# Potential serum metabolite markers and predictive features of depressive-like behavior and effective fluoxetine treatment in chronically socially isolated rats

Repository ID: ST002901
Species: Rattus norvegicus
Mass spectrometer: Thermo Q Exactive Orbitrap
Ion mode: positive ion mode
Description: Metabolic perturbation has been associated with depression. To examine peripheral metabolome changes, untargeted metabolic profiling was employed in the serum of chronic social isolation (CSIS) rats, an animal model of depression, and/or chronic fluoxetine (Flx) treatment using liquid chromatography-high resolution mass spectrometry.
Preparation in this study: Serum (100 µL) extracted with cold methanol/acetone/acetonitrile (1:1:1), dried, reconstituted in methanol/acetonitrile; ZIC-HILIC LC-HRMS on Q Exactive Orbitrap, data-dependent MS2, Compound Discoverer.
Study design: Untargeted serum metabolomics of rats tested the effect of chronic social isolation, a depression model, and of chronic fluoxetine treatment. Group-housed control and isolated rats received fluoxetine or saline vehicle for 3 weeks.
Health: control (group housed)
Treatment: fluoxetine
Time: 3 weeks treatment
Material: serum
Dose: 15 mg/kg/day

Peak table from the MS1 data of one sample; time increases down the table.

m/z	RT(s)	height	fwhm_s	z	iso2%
89.0425	969	2.1e4	49	-	-
103.0581	969	1.8e4	43	-	-
156.0818	972	6.0e5	16	-	-
200.0402	972	4.7e5	23	-	-
141.1132	972	4.2e5	39	-	-
60.0446	972	3.1e5	69	-	-
156.0676	972	3.1e5	16	-	-
156.0648	972	2.1e5	13	-	-
165.0949	972	2.1e5	16	-	-
218.1493	972	1.5e5	13	-	-
256.2992	972	1.4e5	553	-	-
156.0888	972	1.3e5	13	-	-
83.0684	972	1.0e5	20	-	-
156.0249	972	8.0e4	13	-	-
238.1113	972	7.2e4	149	-	-
83.0803	972	7.2e4	33	-	-
289.1495	972	7.1e4	20	-	-
83.0402	972	5.8e4	89	-	-
194.0322	972	5.2e4	16	-	-
355.1088	972	4.8e4	16	-	-
240.1005	972	4.1e4	36	-	-
387.0461	972	3.9e4	16	-	-
165.1109	972	3.9e4	23	-	-
121.0393	972	3.8e4	23	-	-
182.0088	972	3.4e4	46	-	-
136.0866	972	3.0e4	23	-	-
178.0705	972	2.4e4	119	-	-
760.5786	972	2.3e4	36	-	-
128.0618	972	2.3e4	155	-	-
186.0660	972	2.1e4	13	-	-
277.2000	972	1.9e4	135	-	-
377.0908	975	5.5e4	16	-	-
149.0706	975	2.3e4	36	-	-
318.1284	979	5.2e4	53	-	-
126.0911	979	3.1e4	139	-	-
74.0599	982	4.9e5	30	-	-
61.0286	982	1.9e5	262	-	-
116.1067	982	1.6e5	17	-	-
260.1708	982	8.2e4	13	-	-
230.1855	982	3.8e4	13	-	-
118.1224	982	2.2e4	26	-	-
61.0398	985	1.1e6	40	-	-
84.0805	985	1.0e6	17	-	-
125.0150	985	4.7e5	620	-	-
144.9818	985	4.6e5	23	-	-
72.0807	985	4.1e5	17	-	-
60.0557	985	3.2e5	13	-	-
130.1222	985	2.7e5	10	-	-
219.0823	985	1.4e5	26	-	-
223.1433	985	1.3e5	17	-	-
253.1285	985	6.1e4	13	-	-
203.1497	985	4.2e4	53	-	-
371.2113	988	3.4e5	20	-	-
157.1082	988	2.8e5	13	-	-
138.1050	988	2.4e5	13	-	-
167.1036	988	2.1e5	13	-	-
207.1085	988	1.9e5	17	-	-
179.0894	988	1.7e5	17	-	-
69.0447	988	1.5e5	900	-	-
857.1238	988	1.0e5	13	-	-
292.1968	988	1.0e5	17	-	-
275.0427	988	9.8e4	13	-	-
857.1696	988	6.2e4	13	-	-
403.1485	988	6.1e4	13	-	-
131.1622	988	5.4e4	831	-	-
75.0754	988	4.3e4	26	-	-
243.0933	988	4.0e4	13	-	-
154.0496	988	3.6e4	275	-	-
140.0814	988	3.4e4	30	-	-
256.1748	988	3.0e4	145	-	-
354.3355	988	2.8e4	33	-	-
128.0814	988	2.4e4	36	-	-
184.1234	992	8.3e5	17	-	-
523.3408	992	5.7e5	13	-	-
359.2376	992	5.4e5	13	-	-
114.1024	992	4.5e5	17	-	-
175.1311	992	2.8e5	13	-	-
184.1292	992	2.7e5	13	-	-
131.1288	992	2.1e5	13	-	-
122.0841	992	2.1e5	17	-	-
87.0782	992	9.8e4	13	-	-
240.1054	992	9.6e4	540	-	-
719.4325	992	7.2e4	13	-	-
180.0735	992	6.4e4	16	-	-
270.0637	992	5.9e4	13	-	-
213.0743	992	5.0e4	13	-	-
83.0398	992	4.5e4	52	-	-
230.2110	992	3.6e4	222	-	-
178.0859	992	3.5e4	99	-	-
91.0946	992	3.4e4	639	-	-
105.0443	992	2.4e4	40	-	-
83.0579	995	6.3e5	23	-	-
252.1336	995	2.3e5	13	-	-
141.1019	995	5.4e4	60	-	-
232.1116	995	4.3e4	132	-	-
94.0619	995	3.9e4	238	-	-
200.1277	995	3.3e4	26	-	-
196.1257	995	3.1e4	198	-	-
102.0337	995	2.6e4	23	-	-
126.1023	998	6.3e5	13	-	-
